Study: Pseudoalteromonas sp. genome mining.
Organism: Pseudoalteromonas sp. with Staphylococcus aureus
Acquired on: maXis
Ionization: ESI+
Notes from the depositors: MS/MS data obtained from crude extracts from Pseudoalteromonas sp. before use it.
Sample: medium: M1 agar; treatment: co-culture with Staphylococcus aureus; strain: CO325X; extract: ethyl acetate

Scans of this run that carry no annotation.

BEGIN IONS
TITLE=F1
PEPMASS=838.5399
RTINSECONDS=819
151.083 100
209.128 85
133.081 83
279.171 63
836.608 47
180.104 46
836.094 35
177.107 34
337.225 32
197.074 32
834.524 29
721.485 27
245.126 26
820.266 26
190.121 26
173.120 25
698.473 25
591.364 24
835.573 24
237.109 22
301.149 22
152.132 22
157.087 22
797.542 22
175.094 21
292.210 21
533.323 21
291.850 21
412.263 21
384.210 21
131.085 20
415.054 20
275.163 20
483.350 20
173.071 19
297.200 19
END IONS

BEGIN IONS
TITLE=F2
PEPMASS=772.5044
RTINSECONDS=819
147.097 100
770.526 57
770.186 49
263.184 35
172.107 34
153.099 32
447.305 30
751.482 28
768.526 27
361.219 26
205.147 25
203.065 21
596.085 19
761.265 19
770.464 18
770.848 18
371.102 18
706.721 18
214.134 18
650.927 18
728.937 18
429.255 17
505.434 17
175.114 17
186.124 17
539.814 17
337.093 16
438.800 16
670.472 16
245.141 15
702.785 15
371.247 15
95.083 15
755.839 15
419.262 15
459.294 15
END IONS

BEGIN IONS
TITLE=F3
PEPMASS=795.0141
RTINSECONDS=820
133.084 100
793.513 67
197.076 47
165.098 41
186.119 31
249.161 29
191.129 28
223.141 28
253.157 25
250.174 23
192.132 23
409.270 22
719.481 22
761.493 22
793.438 21
757.480 21
724.376 20
791.544 20
223.058 20
371.299 20
313.203 19
175.138 18
255.159 18
250.109 18
510.829 18
233.173 17
409.927 17
505.317 17
792.056 16
791.596 16
119.081 16
168.107 16
537.311 16
197.112 16
END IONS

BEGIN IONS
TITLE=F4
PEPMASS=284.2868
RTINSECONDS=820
225.155 100
167.113 37
102.127 35
236.097 27
189.179 27
168.101 26
255.189 26
226.156 25
215.888 25
165.138 23
154.094 23
202.108 22
256.090 20
207.143 20
227.111 20
265.139 19
134.092 19
169.098 19
200.079 19
188.097 18
216.089 18
227.157 18
END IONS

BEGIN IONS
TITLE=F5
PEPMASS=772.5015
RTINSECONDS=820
147.101 100
770.180 85
205.139 71
769.504 62
467.307 53
770.844 53
315.191 51
355.062 48
768.772 46
575.367 40
770.522 40
497.841 38
359.033 37
477.326 37
185.123 36
712.800 36
409.275 35
670.476 35
317.204 34
131.084 33
351.885 33
299.050 33
277.203 31
731.551 31
208.147 30
297.124 30
172.116 30
723.546 30
156.140 29
535.344 29
770.609 27
176.129 27
139.117 27
175.142 26
723.123 26
742.462 26
END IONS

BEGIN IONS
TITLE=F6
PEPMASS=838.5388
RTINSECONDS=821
133.086 100
151.080 94
836.591 52
221.137 36
279.179 27
223.058 24
159.082 23
357.906 23
175.129 21
622.422 20
124.082 19
383.246 18
117.091 17
193.138 17
210.124 17
766.158 17
621.404 16
217.179 16
138.094 16
613.921 16
177.109 15
536.409 15
533.268 15
699.505 14
325.212 14
389.242 14
827.575 14
616.425 14
798.531 14
835.644 14
235.093 14
781.533 14
834.594 13
834.874 13
END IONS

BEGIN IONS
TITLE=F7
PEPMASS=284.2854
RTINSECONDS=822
225.162 100
168.098 45
282.217 41
116.109 39
102.088 33
107.085 32
228.230 27
115.129 26
175.122 25
102.072 24
119.086 24
202.106 24
109.102 23
207.149 22
163.149 22
232.143 20
140.103 20
167.120 19
159.061 17
268.105 17
172.166 16
226.150 16
267.147 16
END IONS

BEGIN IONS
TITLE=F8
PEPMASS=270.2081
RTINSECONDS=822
225.157 100
168.100 24
226.141 16
207.146 15
140.104 15
169.089 12
167.115 11
224.128 7
126.089 7
227.143 6
179.116 5
150.084 4
122.091 4
139.073 4
226.240 3
230.144 3
98.064 3
108.086 3
174.131 3
112.075 3
123.103 3
167.069 2
138.088 2
128.105 2
END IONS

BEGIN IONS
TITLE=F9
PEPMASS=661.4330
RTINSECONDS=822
659.768 100
157.121 50
215.163 46
495.264 30
215.126 28
302.203 27
353.238 26
233.171 24
213.069 22
659.434 22
295.185 21
342.163 19
603.393 19
505.335 18
199.085 18
186.116 18
234.183 17
372.242 17
279.222 17
637.345 17
642.483 16
650.705 16
188.108 16
511.834 16
100.084 15
247.098 15
608.390 15
643.439 15
459.248 15
551.360 15
213.109 14
389.241 14
645.101 14
END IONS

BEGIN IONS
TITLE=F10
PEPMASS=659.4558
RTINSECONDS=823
157.121 100
233.169 74
657.483 61
215.167 49
619.500 44
656.459 36
371.233 29
273.207 29
168.105 28
264.175 25
545.364 25
653.839 24
551.317 24
235.175 23
640.080 23
294.222 23
186.106 22
512.800 22
621.497 22
177.129 22
497.289 22
252.169 21
505.352 21
175.138 20
245.173 20
389.261 20
214.802 19
411.275 19
373.232 18
END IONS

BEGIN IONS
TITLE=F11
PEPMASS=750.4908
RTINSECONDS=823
747.474 100
748.524 61
103.075 60
748.444 46
175.127 38
408.263 37
299.189 37
632.453 37
309.225 37
746.197 33
369.358 33
168.102 32
219.152 30
713.517 29
447.287 28
701.800 28
277.196 28
287.199 28
237.155 27
161.116 27
554.368 25
169.115 24
454.961 24
590.485 24
728.748 24
201.119 24
194.096 23
616.486 23
233.174 23
206.137 22
746.812 22
END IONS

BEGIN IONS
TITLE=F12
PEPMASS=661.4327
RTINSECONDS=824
157.117 100
659.432 79
215.157 50
659.758 43
640.403 39
409.254 33
273.198 32
295.211 32
487.325 29
658.467 29
429.281 28
158.128 27
206.142 27
495.292 26
621.430 24
143.064 24
322.233 24
447.299 23
214.131 22
350.213 22
244.156 21
371.259 21
323.309 21
342.215 21
193.142 21
END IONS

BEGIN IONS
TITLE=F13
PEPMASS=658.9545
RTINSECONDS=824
157.121 100
215.164 47
371.237 43
619.489 41
620.507 34
177.117 33
655.093 28
291.211 25
99.078 24
158.120 23
429.276 23
585.395 23
297.853 22
403.206 22
469.320 21
233.176 20
657.402 20
603.418 19
235.176 19
159.131 19
115.074 18
353.230 17
621.401 17
313.189 17
372.230 17
275.207 16
175.129 16
310.208 16
331.203 16
545.368 16
175.148 15
END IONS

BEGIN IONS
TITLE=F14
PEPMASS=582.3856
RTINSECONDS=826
115.109 100
173.152 71
580.450 71
579.471 67
165.100 55
371.227 54
427.299 54
136.110 53
579.417 51
388.266 50
430.477 48
164.129 47
174.148 47
488.315 46
580.410 45
146.058 45
235.159 45
313.248 45
181.091 40
537.499 40
579.385 40
561.468 39
190.092 38
295.222 37
578.350 37
232.176 36
568.440 36
END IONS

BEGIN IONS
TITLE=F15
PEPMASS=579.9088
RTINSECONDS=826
173.153 100
353.257 53
561.491 48
577.329 46
430.277 44
561.459 41
483.292 36
138.904 34
179.121 31
339.249 31
487.307 30
488.342 30
316.969 29
578.356 28
117.093 28
249.128 27
577.487 27
386.276 26
369.255 26
355.264 26
233.177 25
293.137 25
217.090 25
562.493 25
177.101 24
524.407 24
181.085 24
562.447 24
END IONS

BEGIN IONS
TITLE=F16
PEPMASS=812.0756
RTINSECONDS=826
173.152 100
214.152 75
231.194 69
809.612 53
115.109 37
185.129 31
810.497 30
429.286 29
812.085 25
289.236 23
233.166 22
679.484 19
117.088 17
175.130 15
347.280 15
115.073 13
374.176 13
409.258 13
795.540 13
729.009 12
146.091 12
405.316 12
158.086 12
177.113 11
447.297 11
311.225 11
737.498 11
603.395 11
208.137 11
415.942 10
END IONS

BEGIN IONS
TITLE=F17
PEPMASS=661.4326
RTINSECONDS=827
157.121 100
659.429 35
215.158 22
273.203 22
659.761 21
206.137 16
371.236 16
659.526 14
527.351 14
640.441 13
658.488 13
133.080 12
469.310 11
496.328 11
659.495 11
621.423 11
640.751 11
99.076 10
186.122 9
429.277 9
255.151 9
487.321 9
585.395 9
554.878 9
337.231 8
623.423 8
END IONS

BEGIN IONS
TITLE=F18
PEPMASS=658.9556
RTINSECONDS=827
157.119 100
619.486 88
215.159 54
429.283 47
620.496 46
655.450 32
233.171 22
175.127 22
177.115 20
206.132 19
640.414 19
255.153 18
295.189 18
235.157 16
331.250 16
273.201 15
545.358 15
656.470 15
371.238 15
621.405 15
309.227 14
99.077 14
487.325 13
313.194 13
655.119 12
168.109 12
353.229 11
END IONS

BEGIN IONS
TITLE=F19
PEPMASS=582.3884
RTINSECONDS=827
173.151 100
117.089 60
354.266 51
405.180 49
273.161 44
102.124 41
579.379 38
185.131 35
579.420 35
447.290 34
535.393 33
214.158 32
561.471 32
564.292 30
413.354 30
506.341 30
151.147 28
311.208 28
503.386 28
229.104 27
124.109 26
579.487 26
379.173 25
413.310 24
545.358 24
547.443 24
538.564 24
END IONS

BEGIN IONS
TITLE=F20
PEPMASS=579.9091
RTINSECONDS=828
577.477 100
289.224 73
173.152 67
577.385 50
561.467 34
577.344 33
231.197 32
330.249 32
133.082 31
523.421 28
389.277 26
339.139 26
325.232 26
116.080 25
545.393 25
423.136 24
577.438 24
562.473 23
166.086 23
185.135 23
162.926 23
148.080 22
233.212 22
321.237 22
448.303 21
117.092 21
END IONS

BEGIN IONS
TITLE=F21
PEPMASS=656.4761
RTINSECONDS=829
619.490 100
157.121 70
654.754 51
620.488 42
215.162 30
429.277 23
321.234 22
371.238 21
233.168 18
115.072 16
206.138 15
653.439 15
447.284 12
505.322 11
487.322 10
159.135 10
380.265 10
621.425 10
362.216 9
331.237 9
353.239 9
117.092 8
654.474 8
177.118 8
469.324 8
117.133 8
273.195 8
255.153 7
END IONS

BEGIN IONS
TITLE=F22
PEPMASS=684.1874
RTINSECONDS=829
429.089 100
359.029 53
239.094 45
341.010 42
355.067 41
430.094 39
321.242 29
360.025 27
277.217 27
356.070 26
281.054 23
221.088 20
431.090 20
225.034 18
361.023 17
331.197 17
343.020 16
313.198 15
612.447 15
342.014 15
259.204 14
681.261 14
682.272 14
223.186 14
660.408 14
476.006 13
332.203 13
400.978 13
155.088 12
651.448 12
188.099 12
660.117 12
296.108 12
664.453 12
266.995 12
447.294 12
END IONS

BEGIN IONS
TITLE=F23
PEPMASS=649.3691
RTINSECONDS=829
613.404 100
614.412 36
646.435 10
647.435 10
157.122 10
469.297 9
277.218 9
155.097 9
186.121 7
99.074 7
410.256 7
647.515 6
623.652 6
228.080 6
282.176 6
475.979 6
223.139 6
392.252 6
270.251 6
449.327 6
583.912 6
389.155 6
191.116 6
203.053 6
151.140 5
371.227 5
641.449 5
646.077 5
331.162 5
351.734 5
185.042 5
269.233 5
452.364 5
217.144 5
263.228 5
371.282 5
END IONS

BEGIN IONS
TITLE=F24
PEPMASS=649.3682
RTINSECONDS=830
613.412 100
614.411 27
647.462 19
647.404 14
263.228 8
253.192 8
173.133 8
611.447 8
343.223 7
147.115 7
166.089 7
615.417 7
207.140 6
353.220 6
467.814 6
321.243 6
646.928 6
177.113 6
245.241 6
342.221 5
447.385 5
269.089 5
631.401 5
496.320 5
179.169 5
299.151 5
347.207 5
157.118 5
156.106 5
226.165 5
283.170 5
611.396 5
269.243 5
432.334 5
99.079 5
295.176 5
END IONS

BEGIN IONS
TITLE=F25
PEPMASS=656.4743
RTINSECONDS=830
619.490 100
157.121 45
620.498 30
215.159 18
233.175 17
656.467 16
117.093 14
158.125 13
177.114 10
321.243 10
329.239 10
621.424 9
175.133 8
505.340 8
621.499 8
255.156 8
429.272 8
653.342 7
654.472 7
212.126 7
411.256 6
469.324 6
235.152 6
319.224 6
527.366 6
206.147 6
430.284 6
371.244 5
205.776 5
275.139 5
323.167 5
617.484 5
END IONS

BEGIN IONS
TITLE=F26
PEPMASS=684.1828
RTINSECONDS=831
359.023 100
239.091 92
277.216 87
360.029 79
341.017 76
429.090 64
355.063 62
681.277 54
295.225 50
281.046 49
615.453 46
356.061 46
317.207 43
299.053 39
682.291 38
149.042 35
207.034 32
331.198 32
400.981 31
225.046 30
342.018 30
259.208 28
430.079 28
222.087 28
682.488 27
147.069 26
591.275 25
430.105 24
682.528 24
299.093 23
357.065 22
322.243 21
167.053 21
371.242 20
223.053 20
431.076 20
END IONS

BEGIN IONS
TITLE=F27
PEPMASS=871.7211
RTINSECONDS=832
869.720 100
321.234 98
615.506 85
868.684 39
868.640 39
305.216 34
830.542 33
869.542 33
319.215 33
573.490 33
223.059 31
439.929 30
238.138 29
141.125 28
285.178 28
815.607 28
205.093 27
614.477 27
616.508 26
868.100 26
337.273 25
854.566 25
155.063 24
597.409 24
483.354 24
554.385 23
583.278 23
737.509 23
447.310 23
553.954 23
869.504 23
572.464 23
604.906 22
621.015 22
869.094 22
168.101 22
END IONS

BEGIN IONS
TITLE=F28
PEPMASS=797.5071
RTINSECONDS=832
795.518 100
795.326 40
794.514 30
195.092 27
795.027 22
762.575 17
795.188 17
221.112 17
273.104 15
794.055 15
372.343 14
647.210 14
545.430 13
625.409 13
227.192 12
453.216 12
517.316 12
439.330 12
765.561 12
351.182 12
321.281 12
763.518 12
724.506 11
749.486 11
203.166 11
519.289 11
793.505 11
795.695 11
290.000 10
519.372 10
479.372 10
518.362 10
263.180 10
795.396 10
END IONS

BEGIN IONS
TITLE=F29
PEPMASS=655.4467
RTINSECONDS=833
619.493 100
620.502 41
321.238 34
322.244 14
621.489 13
653.444 11
601.479 10
371.241 7
652.389 6
323.246 6
361.207 6
329.250 5
265.136 5
534.408 5
348.174 4
554.384 4
338.247 4
493.328 4
158.126 4
615.402 4
619.381 4
653.411 4
287.084 4
592.261 4
621.532 4
411.327 4
615.004 4
385.214 4
618.495 4
END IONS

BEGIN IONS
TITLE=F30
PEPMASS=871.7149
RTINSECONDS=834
321.230 100
615.492 91
869.719 71
867.694 47
425.072 43
592.509 42
467.379 41
115.077 41
867.591 39
277.210 36
532.017 34
313.698 31
394.093 31
196.168 29
155.106 29
759.330 29
379.228 28
217.074 28
591.494 28
760.033 28
273.186 26
595.517 26
794.517 26
170.054 25
287.276 25
719.936 25
862.570 24
869.906 24
869.617 24
585.428 24
780.499 24
869.552 24
END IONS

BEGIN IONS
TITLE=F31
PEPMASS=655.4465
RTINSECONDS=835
619.489 100
620.491 40
655.453 39
321.240 38
621.500 26
133.103 6
253.108 6
652.576 5
653.468 5
210.083 5
289.139 5
445.268 5
617.498 5
638.406 5
179.162 5
246.137 4
368.284 4
255.152 4
254.149 4
377.259 4
END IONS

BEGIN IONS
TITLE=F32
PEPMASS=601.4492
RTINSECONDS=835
177.088 100
337.231 32
193.117 31
295.187 20
455.332 17
223.129 15
456.336 13
338.236 11
207.106 8
599.437 8
178.091 8
296.189 7
210.150 7
343.214 7
353.254 7
136.064 6
598.443 6
157.104 6
191.111 6
269.110 5
312.222 5
554.890 5
163.066 5
341.271 4
546.259 4
148.173 4
179.104 4
354.263 4
505.306 4
497.375 4
269.974 4
333.160 4
452.434 4
133.083 4
208.105 4
173.079 4
END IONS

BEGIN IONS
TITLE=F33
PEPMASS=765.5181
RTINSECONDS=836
102.127 100
101.070 91
763.515 46
751.254 38
127.144 35
763.629 35
762.564 32
524.345 30
763.043 29
498.330 29
247.151 28
708.464 28
124.083 26
761.561 26
467.315 26
761.773 26
340.713 25
763.857 24
763.464 23
699.989 22
762.504 21
273.175 21
749.290 21
162.136 21
709.504 21
686.557 20
728.367 20
658.268 19
763.767 19
151.041 19
737.489 19
487.325 19
511.402 19
553.352 19
479.327 18
657.417 18
END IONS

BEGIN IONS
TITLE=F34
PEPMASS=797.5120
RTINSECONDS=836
795.522 100
227.200 34
795.351 16
795.053 15
763.539 13
793.495 13
794.522 11
289.153 9
228.205 8
739.694 8
339.156 8
425.084 8
795.627 8
173.114 7
165.099 7
740.975 7
737.485 7
467.814 7
575.341 7
281.249 7
613.499 7
506.319 6
701.551 6
329.167 6
229.202 6
486.811 6
589.345 6
509.348 6
157.116 6
455.298 6
795.950 6
117.091 6
199.170 6
283.043 6
147.106 6
467.120 6
END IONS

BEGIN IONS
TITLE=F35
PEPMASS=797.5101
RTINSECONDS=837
795.518 100
227.197 61
795.030 23
794.524 22
794.274 16
185.128 16
793.490 16
228.207 15
341.208 15
272.155 13
438.292 13
641.941 13
132.023 13
527.312 13
675.437 13
722.469 13
458.303 12
260.178 12
182.126 12
186.124 12
251.134 12
252.150 12
387.236 11
685.350 11
269.249 11
487.401 11
679.451 10
740.987 10
613.487 10
794.077 10
175.127 10
293.155 9
704.327 9
765.026 9
772.033 9
303.178 9
END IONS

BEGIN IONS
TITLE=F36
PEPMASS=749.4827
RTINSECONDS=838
747.523 100
746.555 66
186.120 64
747.145 60
747.820 59
467.813 51
101.063 48
545.375 46
227.211 45
671.711 45
554.870 41
728.476 41
423.816 40
526.344 39
234.149 38
493.657 37
496.832 35
339.182 34
712.377 34
231.804 33
356.070 33
681.174 33
726.150 33
144.046 33
169.075 33
133.081 33
745.526 32
747.253 32
342.225 31
747.976 31
141.102 30
316.200 30
679.228 30
747.873 29
102.127 29
302.208 28
END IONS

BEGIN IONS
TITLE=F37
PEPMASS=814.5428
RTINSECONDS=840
173.152 100
115.109 50
812.546 32
811.512 23
812.609 21
748.514 20
797.296 19
231.191 18
812.077 18
273.202 17
387.276 17
779.511 17
258.155 15
409.763 15
272.707 14
117.089 14
811.626 13
174.150 13
255.156 13
679.460 13
747.533 13
319.155 13
223.094 12
235.123 12
641.443 12
286.860 12
399.242 12
780.528 12
517.352 12
812.763 12
END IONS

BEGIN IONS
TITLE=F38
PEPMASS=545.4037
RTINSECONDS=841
291.193 100
202.113 17
383.291 17
333.875 15
325.796 14
528.424 14
482.408 13
543.457 13
253.149 13
527.261 12
176.099 12
310.310 12
485.111 12
END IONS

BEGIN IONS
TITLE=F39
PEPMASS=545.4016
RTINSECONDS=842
291.191 100
292.195 10
235.134 10
293.198 9
289.110 8
291.136 6
479.014 6
185.986 6
486.349 6
251.036 6
543.525 6
509.359 5
480.375 5
241.101 5
305.128 5
406.262 5
443.821 5
486.115 5
489.325 5
543.696 5
392.195 5
END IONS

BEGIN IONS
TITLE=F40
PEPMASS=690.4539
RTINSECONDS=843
688.782 100
687.419 57
688.441 57
157.122 54
615.456 49
675.544 35
654.429 32
653.424 30
631.401 29
688.492 28
688.110 27
206.076 27
674.184 26
648.757 25
563.350 25
371.241 25
640.940 24
614.448 24
682.988 24
652.761 22
111.125 22
123.119 22
127.074 22
677.413 22
649.790 22
616.472 21
621.354 21
115.066 21
377.221 21
587.424 20
669.447 20
END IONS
